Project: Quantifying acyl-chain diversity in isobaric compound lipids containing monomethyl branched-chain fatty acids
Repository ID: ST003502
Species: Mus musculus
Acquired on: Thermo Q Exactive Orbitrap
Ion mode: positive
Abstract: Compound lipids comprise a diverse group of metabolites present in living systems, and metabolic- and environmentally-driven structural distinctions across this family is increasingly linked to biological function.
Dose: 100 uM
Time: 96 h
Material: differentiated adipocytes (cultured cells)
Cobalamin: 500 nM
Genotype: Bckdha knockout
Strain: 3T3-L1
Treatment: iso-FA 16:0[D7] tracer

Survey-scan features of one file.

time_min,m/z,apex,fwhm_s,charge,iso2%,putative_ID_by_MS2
21.37,638.6553,9.5e6,6,1,9,
21.37,738.6236,3.9e6,11,1,16,C44H84NO7+
21.39,565.5663,1.1e8,6,1,8,
21.39,587.5480,9.2e6,7,1,9,
21.39,610.6243,7.7e6,6,1,9,
21.42,598.5393,4.6e6,6,1,8,
21.43,624.5550,4.8e6,6,1,8,
21.43,619.5997,4.3e6,6,1,9,
21.50,813.6841,4.7e7,6,1,15,SM 42:2;O2; C47H93N2O6P [M+H]+
21.50,835.6657,1.3e7,6,1,14,
21.58,617.5109,1.3e7,7,1,8,
21.58,591.4954,7.0e6,6,1,8,
21.58,638.5713,5.9e6,7,1,18,DG 36:2; C39H72O5 [M+NH4]+
21.58,313.2731,5.7e6,7,1,2,C19H37O3+
21.58,577.5185,4.8e6,7,1,10,C37H69O4+
21.58,551.5030,4.2e6,6,1,7,C35H67O4+
21.58,643.5266,3.9e6,6,1,-,
21.59,612.5558,1.2e7,6,1,9,DG 34:1; C37H70O5 [M+NH4]+
21.59,662.5713,6.7e6,6,1,11,C41H76NO5+
21.59,339.2888,4.5e6,7,1,3,C21H39O3+
21.59,667.5266,4.0e6,6,1,11,
21.62,787.6684,2.0e7,6,1,14,
21.62,809.6511,5.2e6,6,1,13,
21.63,464.3730,5.1e6,234,1,6,C28H50NO4+
21.68,832.6635,4.8e6,6,1,18,
21.69,596.5975,5.8e6,6,1,9,C38H78NO3+
21.77,813.6844,1.2e7,7,1,23,C47H94N2O6P+
21.77,806.6480,5.5e6,6,1,16,
21.77,784.6657,4.7e6,6,1,13,HexCer 40:1;O2; C46H89NO8 [M+H]+
21.79,661.6103,2.6e7,6,1,10,
21.79,666.5656,4.3e6,7,1,-,
21.79,689.6415,4.2e6,6,1,14,
21.90,635.5947,4.9e6,6,1,9,
21.94,680.5818,5.4e7,6,1,-,C41H74O6 [M+NH4]+
21.94,685.5367,8.2e6,6,1,10,
21.94,708.6132,5.8e6,7,1,-,
21.95,654.5665,1.3e8,6,1,11,C39H72O6 [M+NH4]+
21.95,659.5211,1.7e7,7,1,11,
21.95,628.5506,1.4e7,11,1,9,C37H70O6 [M+NH4]+
21.95,710.6282,5.9e6,7,1,14,
21.95,696.6128,5.2e6,7,1,15,
21.95,724.6441,4.7e6,7,1,15,C44H86NO6+
22.10,593.5977,4.9e7,6,1,9,
22.10,694.7178,2.8e7,6,1,12,
22.10,680.7023,1.8e7,6,1,12,
22.10,647.4584,4.7e6,6,1,10,
22.10,666.6867,4.1e6,6,1,11,
22.18,668.5824,7.6e6,9,1,10,C40H78NO6+
22.27,815.7002,1.7e7,6,1,14,C47H96N2O6P+
22.27,837.6818,4.8e6,6,1,14,
22.33,630.6179,5.4e6,5,1,-,Cer 42:2;O2; C42H81NO3 [M+H-H2O]+
22.33,648.6285,4.8e6,6,1,11,Cer 42:2;O2; C42H81NO3 [M+H]+
22.39,834.6792,7.1e6,6,1,15,
22.39,812.6968,6.1e6,6,1,14,HexCer 42:1;O2; C48H93NO8 [M+H]+
22.43,689.6412,1.6e7,6,1,18,
22.45,734.6288,6.0e6,7,1,-,TG 42:3; C45H80O6 [M+NH4]+
22.46,663.6260,1.7e7,6,1,10,
22.56,708.6130,1.4e7,19,1,-,TG 40:2; C43H78O6 [M+NH4]+
22.58,710.6278,8.7e6,7,1,-,
22.59,682.5974,7.2e7,6,1,15,
22.59,687.5523,9.3e6,7,1,12,C41H76O6 [M+Na]+
22.62,656.5820,5.6e7,6,1,11,C39H74O6 [M+NH4]+
22.62,661.5369,6.7e6,6,1,10,
22.77,743.6885,1.2e7,7,1,16,
22.81,717.6728,7.4e6,13,1,13,
22.81,696.6133,5.3e6,8,1,-,TG 39:1; C42H78O6 [M+NH4]+
22.91,736.6446,2.9e7,8,1,15,
22.91,741.5996,5.3e6,8,1,14,
22.94,762.6600,2.3e7,12,1,23,TG 44:3; C47H84O6 [M+NH4]+
22.94,767.6151,4.7e6,11,1,14,
22.95,691.6570,4.0e6,6,1,10,
23.04,492.4042,3.9e6,234,1,7,C30H54NO4+
23.07,710.6288,2.4e7,12,1,15,TG 40:1; C43H80O6 [M+NH4]+
23.07,788.6754,5.8e6,10,1,-,
23.08,632.6334,6.9e6,6,1,12,Cer 42:1;O2; C42H83NO3 [M+H-H2O]+
23.08,650.6440,6.3e6,6,1,11,Cer 42:1;O2; C42H83NO3 [M+H]+
23.11,684.6132,2.2e7,6,1,11,TG 38:0; C41H78O6 [M+NH4]+
23.16,699.5952,6.6e6,7,1,12,
23.22,776.6754,1.6e7,13,1,20,TG 45:3; C48H86O6 [M+NH4]+
23.22,750.6601,1.4e7,8,1,17,C46H88NO6+
23.23,724.6444,4.9e6,10,1,-,TG 41:1; C44H82O6 [M+NH4]+
23.24,752.7476,7.2e6,7,1,14,
23.36,771.7194,4.0e7,9,1,19,
23.36,799.7495,4.0e6,10,1,-,
23.39,745.7040,3.1e7,8,1,13,
23.43,796.6308,1.0e7,3,1,7,
23.43,798.7377,5.0e6,14,-,-,
23.45,812.6542,1.4e7,5,1,17,
23.51,790.6911,3.2e8,7,1,18,TG 46:3; C49H88O6 [M+NH4]+
23.51,764.6756,1.6e8,8,1,16,
23.51,795.6466,2.6e7,9,1,15,
23.51,818.7196,1.4e7,15,1,-,
23.51,769.6305,1.1e7,11,1,13,
23.51,860.7691,9.9e6,7,1,17,
23.51,846.7532,7.5e6,9,1,-,
23.51,519.4400,7.3e6,6,1,-,C33H59O4+
23.51,874.7849,6.1e6,8,1,20,C55H104NO6+
23.51,834.7524,6.0e6,9,1,17,
23.51,832.7381,5.4e6,9,1,-,
23.51,547.4712,4.4e6,7,1,-,C35H63O4+
23.51,848.7669,4.4e6,9,1,-,C53H102NO6+
23.53,738.6598,5.2e7,9,1,14,TG 42:1; C45H84O6 [M+NH4]+
23.53,797.7342,8.2e6,14,-,-,
23.55,866.7220,7.8e6,8,1,45,TG 52:7; C55H92O6 [M+NH4]+
23.63,712.6441,9.1e6,11,1,12,TG 40:0; C43H82O6 [M+NH4]+
23.65,816.7067,4.2e7,9,1,-,
23.66,821.6618,6.4e6,9,1,17,
23.68,413.2655,3.9e6,22,1,5,
23.69,759.7195,9.3e6,9,1,14,
23.71,785.7351,1.5e7,8,1,18,
23.74,897.6932,4.0e6,8,1,22,
23.75,892.7380,2.1e7,8,1,23,TG 54:8; C57H94O6 [M+NH4]+
23.76,866.7223,8.6e6,9,1,-,C55H96NO6+
23.79,778.6914,8.0e7,10,1,16,TG 45:2; C48H88O6 [M+NH4]+
23.79,783.6462,8.7e6,10,1,16,C48H88O6 [M+Na]+
23.82,804.7062,3.2e7,16,1,30,TG 47:3; C50H90O6 [M+NH4]+
23.82,752.6756,2.7e7,9,1,15,TG 43:1; C46H86O6 [M+NH4]+
23.82,809.6620,3.8e6,10,1,17,
23.84,780.7784,2.2e7,7,1,15,
23.84,478.3886,8.2e6,211,1,-,
23.84,849.7688,4.4e6,10,1,-,
23.85,842.7221,1.8e7,16,1,-,
23.89,754.7631,4.9e6,10,1,14,
23.89,806.7934,4.7e6,15,1,-,
23.98,868.7377,3.3e7,8,1,23,
23.98,894.7535,9.7e6,8,1,33,
23.98,841.7972,5.4e6,8,1,-,
23.98,528.4996,5.0e6,9,1,-,
23.98,873.6928,4.1e6,7,1,26,
24.00,799.7508,3.2e8,8,1,17,
24.00,773.7351,1.4e8,8,1,14,
24.00,869.8284,1.1e7,8,1,17,
24.00,855.8131,7.9e6,9,1,-,
24.00,798.7448,7.5e6,8,-,-,
24.00,883.8440,6.9e6,9,1,15,
24.00,843.8116,5.8e6,8,1,17,
24.00,857.8259,4.1e6,8,1,-,
24.01,825.7655,7.0e7,6,1,30,
24.01,747.7191,1.5e7,8,1,12,
24.01,830.7211,6.9e6,8,1,-,C52H96NO6+
24.07,823.6765,5.2e7,9,1,17,
24.07,1624.3678,3.8e6,8,1,78,
24.08,818.7224,1.6e9,8,1,18,
24.08,547.4713,4.9e7,8,1,8,C35H63O4+
24.08,888.8000,4.1e7,8,1,18,
24.08,846.7492,2.9e7,19,1,-,
24.08,874.7846,2.4e7,8,1,-,
24.08,903.8188,1.3e7,8,1,8,
24.08,860.7692,1.3e7,8,1,-,
24.08,839.6494,4.6e6,10,1,29,
24.10,849.7715,8.1e6,13,-,-,
24.10,832.7376,7.2e6,9,1,-,
24.12,521.4556,1.8e7,9,1,9,C33H61O4+
24.12,834.7528,6.6e6,13,1,-,
24.14,792.7069,7.4e8,11,1,17,
24.14,862.7840,2.1e7,11,1,22,
24.14,848.7669,1.3e7,13,-,-,
24.14,876.7964,1.2e7,14,-,-,
24.14,771.6459,5.4e6,9,1,12,
24.15,766.6910,1.9e8,9,1,15,TG 44:1; C47H88O6 [M+NH4]+
24.15,797.6614,2.4e7,11,1,17,
24.17,850.7812,4.5e6,10,-,-,
24.17,792.6303,4.3e6,11,-,-,
24.18,836.7680,7.0e6,9,1,21,
24.18,549.4875,5.9e6,7,1,-,
24.18,519.4398,5.0e6,8,1,-,
24.18,792.6456,3.8e6,8,-,-,
24.21,868.7374,1.4e7,7,1,-,
24.22,844.7375,1.2e8,11,1,-,TG 50:4; C53H94O6 [M+NH4]+
24.22,740.6752,2.2e7,8,1,14,
24.24,901.7974,3.3e7,7,1,23,
24.25,849.6929,9.1e6,11,1,20,
24.29,787.7509,7.9e7,7,1,15,
24.29,813.7664,3.3e7,9,1,24,
24.34,761.7351,1.3e7,7,1,16,
24.35,851.7822,1.2e7,17,1,26,
24.36,920.7690,1.5e7,8,1,28,
24.41,894.7535,5.7e7,7,1,24,
24.41,899.7082,6.6e6,7,1,-,
24.41,837.6929,5.2e6,8,1,17,
24.41,464.3728,5.0e6,27,-,-,
24.42,832.7379,7.8e7,8,1,25,
24.42,868.7377,1.3e7,6,1,-,
24.44,806.7228,1.8e8,8,1,18,TG 47:2; C50H92O6 [M+NH4]+
24.44,811.6775,8.7e6,9,1,16,
24.44,890.8149,3.8e6,8,1,21,
24.45,878.8875,4.3e6,9,1,18,
24.46,808.8098,1.1e8,9,1,16,
24.48,780.7070,1.4e8,7,1,16,TG 45:1; C48H90O6 [M+NH4]+
24.48,877.7978,2.9e7,8,1,16,
24.48,903.8133,1.9e7,8,1,21,
24.48,807.8030,5.9e6,9,-,-,
24.48,785.6620,5.2e6,7,1,21,
24.48,850.7840,5.2e6,8,-,-,
24.48,836.7681,4.1e6,8,1,23,
24.49,782.7942,2.3e7,6,1,14,
24.51,754.6912,1.6e7,6,1,16,TG 43:0; C46H88O6 [M+NH4]+
24.52,834.8251,4.2e7,6,1,21,
24.52,858.7531,6.7e6,14,1,-,C54H96O6 [M+NH4]+
24.58,897.8596,3.8e7,8,1,22,
24.58,883.8439,2.4e7,8,1,-,
24.58,911.8753,2.0e7,8,1,22,
24.58,856.8155,1.8e7,9,-,-,
24.58,869.8285,1.2e7,9,1,-,
24.58,1642.4852,5.5e6,7,1,57,
24.58,848.7104,5.3e6,8,1,21,
24.59,827.7822,1.4e9,8,1,18,
24.61,826.7766,3.3e7,8,-,-,
24.61,556.5308,3.3e7,8,1,7,
24.61,841.7963,5.8e6,9,1,-,
24.63,871.8434,2.2e7,8,1,17,
24.63,885.8567,1.3e7,8,1,15,
24.63,857.8259,1.2e7,8,1,22,
24.63,843.8116,6.3e6,8,1,-,
24.63,922.7839,5.0e6,8,1,36,C59H104NO6+
24.65,801.7665,5.4e8,8,1,15,
24.65,896.7689,3.7e7,8,1,24,
24.65,800.7605,1.3e7,8,-,-,
24.65,530.5154,7.1e6,8,1,-,
24.66,775.7506,6.5e7,6,1,15,
24.66,870.7531,5.4e7,7,1,-,
24.69,853.7966,8.6e7,8,1,-,
24.70,851.7081,3.3e7,6,1,18,
24.70,846.8216,4.7e6,7,-,-,
24.72,916.8314,2.6e7,6,1,23,
24.72,874.7840,1.8e7,6,1,-,
24.72,902.8158,1.5e7,5,1,-,
24.72,930.8475,1.3e7,5,1,20,
24.72,888.8011,7.7e6,6,1,-,C56H106NO6+
24.73,846.7533,1.1e9,8,1,20,TG 50:3; C53H96O6 [M+NH4]+
24.73,575.5025,2.2e7,8,1,9,
24.73,910.8564,7.1e6,8,-,-,
24.76,818.7242,8.3e6,5,1,-,
24.76,820.8026,7.0e6,9,1,-,
24.78,877.8031,1.3e7,13,-,-,
24.78,820.8424,5.0e6,8,-,-,
24.78,1628.3978,3.8e6,11,1,72,
24.80,820.7383,2.4e9,8,1,18,TG 48:2; C51H94O6 [M+NH4]+
24.80,549.4870,6.1e7,9,1,8,C35H65O4+
24.80,825.6922,3.5e7,12,1,-,C51H94O6 [M+Na]+
24.80,547.4714,3.1e7,8,1,-,C35H63O4+
24.82,794.7226,7.6e8,8,1,16,
24.82,890.8157,3.8e7,11,1,22,
24.82,876.7994,2.1e7,12,-,-,
24.82,863.7892,7.0e6,13,-,-,
24.83,521.4558,1.4e7,9,1,-,C33H61O4+
24.83,523.4719,1.1e7,8,1,-,
24.84,796.8069,8.6e6,8,1,-,
24.86,850.7774,1.2e7,15,1,-,
24.86,878.8137,1.1e7,11,-,-,
24.87,768.7067,9.5e7,8,1,15,
24.87,872.7687,6.8e7,13,1,-,
24.87,864.8000,2.0e7,10,1,-,
24.89,799.6772,1.1e7,9,1,17,
24.89,877.7258,4.0e6,14,1,21,
24.90,929.8298,8.5e6,7,-,-,
24.92,870.7525,5.8e6,8,1,-,
24.92,818.7233,5.4e6,7,1,-,
24.93,903.8131,3.3e7,7,1,-,
24.94,841.7972,5.5e7,8,1,21,
24.96,885.8590,4.2e6,8,-,-,
24.97,815.7822,1.1e8,8,1,16,
24.99,817.8695,1.6e7,7,1,14,
25.00,879.8131,2.2e7,8,1,19,
25.00,912.8730,9.4e6,7,1,19,
25.00,886.8581,6.2e6,7,1,15,
25.00,884.7687,3.8e6,9,1,-,C56H102NO6+
25.03,789.7664,5.1e7,7,1,17,
25.04,478.3883,8.2e6,23,-,-,
25.04,843.8849,6.7e6,7,1,20,
25.06,464.3726,4.3e6,23,1,-,
25.07,860.7688,5.8e7,7,1,23,TG 51:3; C54H98O6 [M+NH4]+
25.07,922.7846,2.1e7,7,1,33,
25.10,834.7544,1.7e8,8,1,18,TG 49:2; C52H96O6 [M+NH4]+
25.10,839.7084,6.7e6,9,1,19,
25.11,896.7691,2.7e7,8,1,-,
25.13,931.8453,6.4e6,8,1,-,
25.14,836.8412,6.1e8,7,1,17,
25.14,835.8351,2.9e7,8,-,-,
25.14,892.9036,1.4e7,8,1,-,
25.14,920.9350,1.2e7,7,1,22,
25.14,565.5903,7.6e6,8,1,9,
25.14,878.8875,7.5e6,8,1,-,
25.16,898.7835,2.5e7,8,1,25,
25.16,906.9192,2.3e7,7,1,22,
25.16,864.8705,1.7e7,9,1,-,
25.16,878.8154,7.1e6,7,-,-,
25.17,808.7384,1.9e8,7,1,18,
25.17,810.8256,1.4e8,7,1,14,
25.17,905.8289,3.0e7,8,1,19,
25.17,880.9021,6.8e6,6,1,14,
25.17,809.8184,6.7e6,6,-,-,
25.17,813.6932,5.1e6,7,1,18,
25.18,879.8136,2.2e7,7,1,-,
25.20,874.7759,1.1e7,8,-,-,
25.21,782.7222,4.8e7,6,1,17,TG 45:0; C48H92O6 [M+NH4]+
25.21,862.8562,3.2e7,8,1,-,
25.21,886.7844,3.7e6,9,1,-,C56H104NO6+
25.25,925.8908,3.4e7,6,1,21,
25.25,883.8424,2.2e7,8,1,-,
25.25,911.8750,1.8e7,7,1,-,
25.25,939.9061,1.5e7,7,1,28,
25.25,897.8596,9.1e6,7,1,-,
25.25,1698.5468,4.0e6,4,1,68,
25.27,855.8129,1.1e9,8,1,19,
25.27,854.8075,2.5e7,8,-,-,
25.27,869.8269,5.1e6,9,-,-,
25.28,584.5621,1.1e7,8,1,12,
25.31,1672.5324,3.8e6,7,1,67,
25.32,829.7979,1.9e9,7,1,17,
25.32,828.7923,4.4e7,7,-,-,
25.32,899.8751,4.3e7,8,1,19,
25.32,556.5308,3.1e7,8,1,-,
25.32,885.8590,2.7e7,8,1,-,
25.32,913.8902,2.0e7,8,1,22,
25.32,871.8445,1.3e7,8,1,-,
25.32,924.8009,1.2e7,9,1,24,C59H106NO6+
25.32,843.8114,7.2e6,8,-,-,
25.32,1646.5139,5.7e6,7,1,56,
25.34,558.5468,2.3e7,8,1,7,
25.34,870.8271,3.9e6,8,-,-,
25.37,803.7821,2.4e8,7,1,15,
25.37,898.7844,3.0e7,8,1,-,
25.37,873.8575,7.6e6,8,1,28,
25.37,530.5154,5.8e6,9,1,10,
25.37,887.8689,5.6e6,9,1,20,
25.38,881.8279,3.2e7,11,1,-,
25.38,802.7756,6.3e6,6,-,-,
25.39,879.7394,1.8e7,6,1,19,
25.41,874.7844,4.9e8,8,1,22,
25.41,944.8627,1.1e7,7,1,23,
25.41,902.8156,8.1e6,6,1,-,
25.41,958.8779,6.4e6,5,1,21,
25.41,930.8471,6.2e6,6,1,-,
25.42,603.5339,4.3e6,8,1,-,C39H71O4+
25.44,853.7237,2.6e7,8,1,19,
25.44,575.5026,2.2e7,8,1,-,
25.45,918.8472,3.7e7,7,1,21,
25.45,932.8626,1.9e7,7,1,22,
25.45,904.8312,1.8e7,8,1,-,
25.45,890.8160,1.1e7,7,1,-,
25.47,848.7694,1.7e9,8,1,19,TG 50:2; C53H98O6 [M+NH4]+
25.48,577.5185,2.1e7,9,1,9,C37H69O4+
25.49,880.7757,3.9e6,8,1,-,
25.51,1658.4423,4.0e6,9,1,53,
25.52,822.7541,2.1e9,8,1,18,TG 48:1; C51H96O6 [M+NH4]+
25.52,549.4870,6.9e7,8,1,-,C35H65O4+
25.52,892.8312,4.1e7,11,1,19,
25.52,878.8154,2.0e7,12,1,-,
25.52,906.8465,2.0e7,12,-,-,
25.52,865.8025,7.3e6,13,-,-,
25.52,1627.4741,4.2e6,8,1,75,
25.55,827.7082,2.5e7,11,-,-,C51H96O6 [M+Na]+
25.55,820.7398,1.1e7,3,1,-,TG 48:2; C51H94O6 [M+NH4]+
25.55,822.6901,8.8e6,8,1,-,
25.55,1632.4280,3.9e6,9,1,70,
25.56,551.5031,2.7e7,10,1,-,
25.59,796.7382,3.7e8,8,1,16,TG 46:0; C49H94O6 [M+NH4]+
25.59,828.7119,1.5e7,11,1,-,
25.59,523.4713,1.4e7,8,1,8,C33H63O4+
25.59,853.8004,4.3e6,8,-,-,
25.61,866.8150,1.2e7,8,1,21,
25.61,880.8266,8.3e6,9,-,-,
25.62,801.6938,5.3e6,8,1,19,
25.63,869.8283,2.0e7,9,1,22,
25.63,804.7434,4.8e6,8,1,15,C51H98NO5+
25.66,820.7388,1.2e7,3,1,-,
25.66,846.7550,4.1e6,3,1,-,
25.69,843.8133,6.9e7,8,1,19,
25.69,915.9787,4.1e6,7,1,20,
25.71,845.9008,1.2e8,7,1,16,
25.71,907.8477,1.3e7,18,1,18,
25.71,844.8940,8.0e6,7,-,-,
25.72,873.9315,3.8e6,8,1,18,
25.73,841.7250,4.5e6,7,1,-,
25.75,817.7980,4.3e7,7,1,16,
25.75,881.8285,1.4e7,8,1,-,
25.76,888.7996,2.0e7,8,1,-,C56H106NO6+
25.76,810.7540,2.0e7,7,-,-,
25.76,882.7890,5.8e6,7,1,24,
25.81,862.7853,7.7e7,9,1,19,TG 51:2; C54H100O6 [M+NH4]+
25.81,867.7397,4.1e6,9,1,20,
25.82,906.9187,5.1e6,7,1,-,
25.82,832.7749,3.9e6,7,1,18,C53H98O5 [M+NH4]+
25.83,864.8725,3.6e8,8,1,19,
25.83,892.9030,1.2e7,7,1,-,
25.83,948.9662,7.0e6,7,1,25,
25.85,863.8653,1.7e7,8,-,-,
25.85,934.9507,1.2e7,8,1,22,
25.85,926.8158,9.4e6,9,1,23,C59H108NO6+
25.85,920.9348,8.4e6,7,1,-,
25.85,890.8873,6.0e6,10,1,-,
25.85,924.8001,3.8e6,7,1,-,
25.86,829.7985,4.6e6,4,-,-,
25.88,821.7420,4.2e6,4,-,-,
25.89,836.7700,1.2e8,8,1,17,
25.89,900.8001,2.5e7,8,1,-,
25.89,894.9186,1.0e7,7,1,19,
25.89,565.5903,8.9e6,9,1,9,
25.91,838.8571,4.4e8,7,1,16,
